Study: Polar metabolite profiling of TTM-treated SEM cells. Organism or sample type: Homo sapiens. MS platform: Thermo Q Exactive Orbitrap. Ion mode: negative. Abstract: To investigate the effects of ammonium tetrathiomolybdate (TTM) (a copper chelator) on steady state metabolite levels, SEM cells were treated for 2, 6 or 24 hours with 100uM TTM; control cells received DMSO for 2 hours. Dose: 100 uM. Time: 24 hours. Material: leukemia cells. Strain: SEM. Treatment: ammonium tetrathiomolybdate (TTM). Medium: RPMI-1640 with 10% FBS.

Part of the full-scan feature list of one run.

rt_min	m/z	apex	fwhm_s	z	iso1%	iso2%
3.13	83.014	1.3e6	18	-	-	-
3.13	171.029	1.2e6	15	-	-	-
3.13	167.993	1.1e6	15	-	-	-
3.13	167.035	6.5e5	29	-	-	-
3.13	154.999	5.5e5	5	-	-	-
3.13	180.996	4.6e5	16	-	-	-
3.13	317.087	4.5e5	15	-	-	-
3.13	315.035	3.6e5	12	-	-	-
3.13	121.983	3.2e5	64	-	-	-
3.13	345.046	3.1e5	18	-	-	-
3.13	184.951	2.9e5	8	-	-	-
3.15	151.051	2.6e6	22	1	11	-
3.15	185.045	6.6e5	53	-	-	-
3.15	170.009	5.5e5	18	-	-	-
3.15	412.955	2.9e5	12	-	-	-
3.15	146.024	2.6e5	63	-	-	-
3.15	71.014	2.6e5	15	-	-	-
3.15	362.992	2.6e5	93	-	-	-
3.17	260.922	1.2e6	20	-	-	-
3.17	181.061	3.5e5	36	-	-	-
3.17	80.012	2.7e5	10	-	-	-
3.19	147.030	1.4e6	18	-	-	-
3.19	159.066	6.2e5	11	-	-	-
3.19	165.030	6.0e5	25	-	-	-
3.19	400.948	5.5e5	20	-	-	-
3.19	158.046	3.1e5	14	-	-	-
3.19	133.994	2.9e5	25	-	-	-
3.20	380.055	1.7e6	32	-	-	-
3.20	183.077	6.1e5	16	-	-	-
3.20	165.067	5.4e5	27	-	-	-
3.20	181.991	5.2e5	71	-	-	-
3.20	214.035	3.2e5	31	-	-	-
3.20	157.050	2.6e5	52	-	-	-
3.20	185.154	2.4e5	24	-	-	-
3.22	327.028	1.5e6	26	-	-	-
3.22	107.061	1.4e6	13	-	-	-
3.22	95.025	3.7e5	18	-	-	-
3.22	84.009	3.4e5	45	-	-	-
3.22	186.964	3.4e5	14	-	-	-
3.22	251.019	3.1e5	10	-	-	-
